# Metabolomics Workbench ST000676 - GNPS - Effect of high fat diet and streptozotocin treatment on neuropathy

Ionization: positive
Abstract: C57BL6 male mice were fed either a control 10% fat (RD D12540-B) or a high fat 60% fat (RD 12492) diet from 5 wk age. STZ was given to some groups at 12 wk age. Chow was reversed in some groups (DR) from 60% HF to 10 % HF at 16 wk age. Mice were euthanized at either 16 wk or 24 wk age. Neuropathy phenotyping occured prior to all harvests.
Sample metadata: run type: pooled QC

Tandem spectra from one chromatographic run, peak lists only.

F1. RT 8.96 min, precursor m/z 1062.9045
413.2584 3
413.2784 3
672.6298 100
1045.8494 11
1062.9127 70

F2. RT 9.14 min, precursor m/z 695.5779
147.1189 1
161.1325 2
229.1968 1
243.2180 1
309.2374 1
327.2344 3
369.3524 24
370.3591 1
580.5410 45
695.5761 100

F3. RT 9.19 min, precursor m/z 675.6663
360.3534 24
640.6299 100
658.6401 4
675.6680 11

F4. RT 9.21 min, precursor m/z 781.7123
88.1139 4
102.1285 4
184.0738 4
508.4038 3
522.4588 3
549.4856 6
550.5068 6
552.4940 4
577.5134 9
578.5277 22
578.5654 3
598.4636 2
598.5027 4
641.6263 4
641.6490 3
680.6224 100
722.4682 4
746.6222 5

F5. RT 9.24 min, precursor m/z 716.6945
59.0629 14
165.0907 1
460.3471 1
699.5991 8
714.4078 1
716.6904 100

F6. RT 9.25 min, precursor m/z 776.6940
88.1128 30
184.0701 12
360.3522 12
477.4185 12
479.4036 12
574.4986 15
577.5247 75
577.5563 11
640.6260 100
663.4506 14
675.6631 30
680.6221 25
716.4638 28
716.5685 17
758.5525 9
759.6026 28
759.6531 10
759.7523 14

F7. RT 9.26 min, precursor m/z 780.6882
102.1288 8
184.0715 5
495.4388 3
523.4620 2
523.4873 4
549.4905 8
551.5044 11
575.5061 3
577.5225 15
597.4825 5
640.6459 3
679.6141 5
698.5914 3
721.4821 14
745.6365 16
763.6415 5
778.0826 2
780.6871 100

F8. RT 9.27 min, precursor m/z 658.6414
360.3536 13
640.6300 100
658.6478 16

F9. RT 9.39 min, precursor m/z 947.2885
59.0627 3
604.5363 1
662.4471 1
664.5030 1
666.5242 1
680.6252 1
804.5539 2
862.6579 1
944.7033 1
947.2873 100

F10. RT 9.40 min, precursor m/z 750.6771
88.1132 16
451.3786 3
453.3956 7
465.4006 1
477.3947 4
479.4023 1
491.4123 3
493.4186 1
505.4171 1
505.4387 1
547.4764 1
561.4918 3
563.5118 1
575.5009 4
589.5115 1
589.5255 1
748.2520 1
750.6741 100

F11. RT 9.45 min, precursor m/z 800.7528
184.0722 11
264.2699 15
479.4068 6
481.4166 13
500.4827 9
501.3974 7
502.5014 18
505.4141 4
518.5066 8
520.5205 6
543.4362 5
559.4572 7
599.5158 9
718.5957 17
718.6210 23
782.5687 12
782.7368 100
800.7409 24

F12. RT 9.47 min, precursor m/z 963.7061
301.1407 5
603.5462 14
604.5459 8
634.5783 7
663.5193 5
664.4985 9
685.4401 100
685.5529 68
744.6335 4
820.6431 6
881.7377 3
903.5605 3
903.6763 3
919.7475 3
928.7998 4
946.7534 36
946.8076 4
960.6131 3

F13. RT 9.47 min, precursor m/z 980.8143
59.0638 1
339.2778 2
603.5490 2
623.4871 1
895.6747 2
895.7043 1
895.7463 5
898.7493 2
903.7484 1
920.5781 1
920.7151 2
922.7849 1
945.7776 5
945.8273 4
962.8708 1
963.7632 2
963.7764 1
980.8124 100

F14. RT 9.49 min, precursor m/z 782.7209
88.1121 22
184.0732 100
369.3473 5
523.4777 7
551.4662 5
551.5012 43
582.4465 5
599.4871 7
723.4801 29
723.5205 12
747.6467 15

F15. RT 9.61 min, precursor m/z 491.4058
100.1099 2
101.1083 7
392.2887 5
491.4097 100

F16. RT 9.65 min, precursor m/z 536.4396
133.0995 4
143.0898 4
145.1002 5
147.0676 4
177.1713 4
197.1294 6
198.1488 4
199.1525 5
235.1454 5
267.2131 5
269.2310 6
281.0621 5
326.9703 4
444.3632 4
444.3836 13
467.3897 10
503.0927 6
536.4396 100

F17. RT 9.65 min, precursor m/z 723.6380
59.0613 2
495.2485 1
495.2775 3
551.3358 3
607.3887 3
608.5652 3
661.3178 1
663.4546 18
663.5033 1
664.4758 1
688.6357 1
723.6336 100

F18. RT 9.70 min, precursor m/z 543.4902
81.0719 4
109.0971 2
145.1004 2
147.1179 4
149.1346 4
173.1300 4
351.3002 4
508.3512 7
543.4890 100

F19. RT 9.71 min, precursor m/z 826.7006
161.1317 1
519.4556 1
521.4560 2
527.4216 2
529.4387 1
547.4765 1
575.5119 2
600.4957 1
603.5356 13
603.5900 1
808.5599 2
808.5912 1
808.6046 1
808.7327 1
809.6421 2
826.7020 100

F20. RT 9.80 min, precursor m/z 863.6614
88.1128 8
89.1144 1
548.4781 1
563.4694 1
564.4448 1
564.4737 1
575.5034 8
576.5093 13
578.5189 2
603.5309 10
604.5409 20
744.6063 1
797.6609 1
846.6841 2
846.7096 2
846.7452 1
861.0769 1
863.6594 100

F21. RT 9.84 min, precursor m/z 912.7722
88.1123 2
339.2863 1
575.5026 3
577.5200 7
599.5081 3
601.5226 36
603.5305 22
613.4963 2
615.4885 1
625.5188 3
639.4821 1
877.7361 1
894.8306 1
895.7363 13
909.8766 1
912.7680 100

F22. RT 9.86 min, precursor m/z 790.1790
184.0636 61
184.0770 20
493.4319 100
551.4947 35
772.7748 42

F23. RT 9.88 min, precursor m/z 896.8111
338.2761 4
573.4878 4
574.4882 9
575.4956 8
595.4755 4
596.4786 13
597.4850 33
598.4926 66
599.4987 88
600.5082 58
601.5120 68
602.5228 10
603.5285 10
624.5095 4
861.7304 9
878.7361 4
879.7370 100
893.9195 4

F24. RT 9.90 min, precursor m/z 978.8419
102.1288 10
599.5049 2
699.5167 2
835.6575 2
835.6942 2
876.7173 1
904.7275 2
925.7380 3
925.7852 6
943.7773 7
961.7991 7
978.8397 100

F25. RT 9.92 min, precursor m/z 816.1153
184.0745 100
355.0715 16
521.4461 13
577.4899 20
577.5338 54

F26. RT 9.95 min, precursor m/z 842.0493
233.1908 15
521.4521 100
523.4740 22
569.4641 35
575.5024 12

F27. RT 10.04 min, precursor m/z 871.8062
261.2218 10
313.2734 6
337.2751 5
571.4733 10
572.4777 19
573.4899 52
574.4926 87
575.5051 63
576.5078 100
578.5240 9
597.4899 46
598.4931 89
599.5051 16
600.5087 35
602.5217 9
836.7249 16
854.7357 95
868.9724 6

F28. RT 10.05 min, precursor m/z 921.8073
311.2383 7
573.4841 5
574.4912 8
575.5047 66
576.5078 100
599.5046 9
600.5063 16
601.5169 7
602.5237 11
622.4951 9
623.5047 14
624.5085 29
626.5215 6
647.5058 13
648.5092 31
650.5180 6
904.7491 43
918.8279 5

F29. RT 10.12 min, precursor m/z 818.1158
184.0800 38
521.4713 64
573.5342 100
800.8100 79

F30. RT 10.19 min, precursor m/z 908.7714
264.2666 4
299.2608 2
311.2372 1
563.5079 15
586.5991 6
587.5058 4
589.5255 2
604.6151 2
609.4950 4
623.4971 2
635.4982 2
649.5142 3
649.5428 2
826.7079 1
890.8365 30
891.7415 2
891.7800 2
908.7767 100

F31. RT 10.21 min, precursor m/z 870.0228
88.1152 4
184.0751 24
237.2363 7
238.2417 21
266.2748 51
313.2806 32
549.4867 52
573.4791 75
573.5062 80
598.4916 22
599.4997 66
601.5272 22
613.4526 22
782.5646 100
852.7253 25

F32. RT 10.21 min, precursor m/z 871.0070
233.1928 7
243.2095 6
287.2383 7
313.2775 10
523.4706 21
549.4850 100
551.5042 40
571.4749 28
573.4871 76
575.5056 83
577.5201 19
597.4891 100
599.5076 47
601.5201 10
603.5333 20
625.5247 15
835.7199 11
853.7338 85

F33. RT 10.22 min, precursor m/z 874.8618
261.2220 4
263.2367 6
264.2405 4
573.4913 11
574.4932 36
575.5013 69
576.5082 95
577.5114 100
578.5244 28
579.5279 31
599.5057 29
600.5090 82
601.5124 92
602.5252 19
603.5283 23
839.7433 14
857.7545 95
871.9901 6

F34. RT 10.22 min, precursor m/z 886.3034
563.4970 14
564.5071 18
575.5068 10
576.5011 12
576.5236 7
577.5154 12
579.5420 7
581.8409 55
589.5217 8
599.5254 6
600.5049 13
601.5151 9
613.8960 32
839.7742 6
867.8334 42
868.7422 9
868.8466 13
886.3070 100

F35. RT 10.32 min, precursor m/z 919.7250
88.1129 100
89.0725 3
89.1164 11
549.4838 3
575.5048 4
576.5049 5
603.5363 8
604.5389 14
919.7156 92

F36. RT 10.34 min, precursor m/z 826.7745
523.4647 3
524.4656 7
525.4792 9
526.4832 13
527.4847 5
549.4828 2
550.4963 3
551.4962 13
552.5029 18
553.5045 9
553.5212 2
554.5172 5
554.5383 1
578.5194 2
579.5294 7
580.5323 10
581.5297 8
826.7715 100

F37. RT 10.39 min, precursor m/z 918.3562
611.9102 3
612.8866 27
613.8919 100
614.8991 28
915.4147 3
918.3533 85

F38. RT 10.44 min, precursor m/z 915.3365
609.8679 5
610.8745 44
611.8815 45
612.8875 29
613.8922 11
614.8972 2
915.3367 100

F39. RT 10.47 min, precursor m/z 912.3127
589.5282 1
591.5372 7
607.8547 17
608.8665 19
609.8673 18
610.8758 15
611.8835 9
612.8835 5
613.5162 2
613.8930 4
614.6209 1
625.5138 1
625.5381 1
630.6144 1
632.6188 1
894.8657 8
895.7689 2
912.3184 100

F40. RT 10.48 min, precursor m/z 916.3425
610.8736 4
611.8819 44
612.8872 41
613.8914 17
614.8966 2
916.3429 100

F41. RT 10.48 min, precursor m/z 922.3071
577.5308 1
611.8962 1
612.8766 1
614.8943 1
614.9144 1
615.8813 1
615.9077 1
616.8936 2
616.9153 1
617.9091 1
633.8535 1
922.3055 100

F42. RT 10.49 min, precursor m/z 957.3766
59.0642 4
602.5266 2
625.5147 4
672.5093 3
674.4939 10
675.5380 5
957.3702 100

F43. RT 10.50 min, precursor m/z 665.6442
147.1163 2
161.1327 3
368.3419 3
369.3534 69
370.3564 100

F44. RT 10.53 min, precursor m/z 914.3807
591.5376 8
599.4918 3
601.5204 39
603.5451 8
608.8818 3
609.8693 77
610.8769 100
611.8793 70
612.8867 45
613.8954 13
615.5379 53
617.5519 47
627.5436 7
629.5516 4
633.6368 3
829.7256 3
896.8940 3
897.7837 15

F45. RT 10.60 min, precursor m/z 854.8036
524.4737 2
551.4953 2
552.5020 3
553.5110 11
554.5135 10
555.5106 7
577.5339 1
578.5209 5
578.5491 2
579.4944 1
579.5288 15
580.5311 23
580.5812 1
581.5273 17
582.5467 1
608.5644 1
609.5861 2
854.8029 100

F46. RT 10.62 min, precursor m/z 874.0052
551.5052 8
552.5085 8
573.4904 15
574.5000 24
575.5012 53
576.5127 100
577.5192 26
578.5237 17
599.5082 33
600.5076 85
601.5245 22
602.5240 16
603.5323 7
616.6378 5
786.6058 8
856.7014 5
856.7646 38
856.8484 5

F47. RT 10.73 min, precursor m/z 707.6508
59.0640 22
88.1121 3
184.0658 1
185.0792 2
231.2063 5
369.3499 6
707.6458 100

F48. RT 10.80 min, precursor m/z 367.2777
88.1123 100
89.1156 38
159.1181 2
322.3116 3
322.3217 2

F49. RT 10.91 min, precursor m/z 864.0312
563.5398 47
564.5425 100
577.5149 11
578.5228 21
579.5255 2
589.5565 44
590.5582 92
592.5731 3
603.5242 3
604.5408 6
846.7977 26

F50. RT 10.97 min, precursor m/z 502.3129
88.1146 41
133.0912 7
165.0840 1
291.2321 9
335.2577 6
359.2012 14
485.3551 49
502.3199 100

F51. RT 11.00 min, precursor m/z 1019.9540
161.1380 1
243.2126 1
363.3257 2
369.3524 32
370.3565 1
603.5484 1
651.6126 1
731.6744 2
737.7017 4
885.7712 2
912.8313 1
937.8256 23
1016.5952 1
1019.9523 100

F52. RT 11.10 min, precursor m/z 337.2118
59.0628 100
337.2145 59

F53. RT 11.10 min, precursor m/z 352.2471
74.0974 100
279.0854 4
317.9298 3

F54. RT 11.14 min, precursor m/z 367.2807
88.1127 100
89.1161 33
322.3185 3

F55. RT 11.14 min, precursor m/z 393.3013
71.0854 6
113.1294 4
123.0279 3
149.0217 100
150.0269 87
151.0273 58
167.0336 13
168.0377 18
169.0417 8
263.1541 8
280.1564 10
280.1678 3
281.1649 2
281.1758 6
333.0346 9

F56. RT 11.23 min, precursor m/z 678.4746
117.0885 2
580.5513 15
618.1830 13
661.4385 14
678.4744 100

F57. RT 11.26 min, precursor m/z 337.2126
59.0634 100
88.1121 3
319.2701 6

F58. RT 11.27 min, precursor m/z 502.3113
88.1136 100
133.0875 7
135.0978 22
165.0844 8
291.2254 32
359.2154 47
485.3306 55
485.3433 14
485.3605 41
485.3698 41

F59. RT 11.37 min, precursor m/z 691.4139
301.1417 28
369.3531 6
370.3587 6
413.2685 100

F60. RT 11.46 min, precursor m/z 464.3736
74.0977 53
88.1096 5
149.0296 1
287.0501 1
301.1513 1
341.0106 5
343.0062 2
382.3163 1
431.0812 6
447.1245 5
447.3813 10
464.3774 100

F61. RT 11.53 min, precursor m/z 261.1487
98.9766 100
99.9756 38
201.0565 59
226.1400 10

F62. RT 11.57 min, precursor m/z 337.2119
59.0633 100
88.1146 4
320.1999 3
337.2138 73

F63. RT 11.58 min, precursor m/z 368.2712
88.1126 100
89.1161 40
90.1193 8
102.1279 3
199.9632 8
302.1369 4
322.3085 3
323.3099 4
333.2852 3
368.2708 71

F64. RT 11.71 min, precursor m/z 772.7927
125.1291 9
149.1372 3
153.1665 3
184.0737 26
209.2236 6
298.2710 8
475.5235 81
492.5351 9
492.5555 15
517.5009 16
531.5398 6
571.5968 13
755.7312 24
755.7489 100
755.7757 78
755.7927 12
755.8100 38

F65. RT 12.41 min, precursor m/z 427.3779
88.1111 8
102.1277 13
105.0281 55
139.1084 6
149.0138 17
185.1181 73
262.9899 15
297.2421 23
311.1355 12
315.2535 15
322.9090 7
323.0574 7
324.3394 11
341.1335 41
341.1436 7
344.9890 33
383.1815 72
427.3747 100
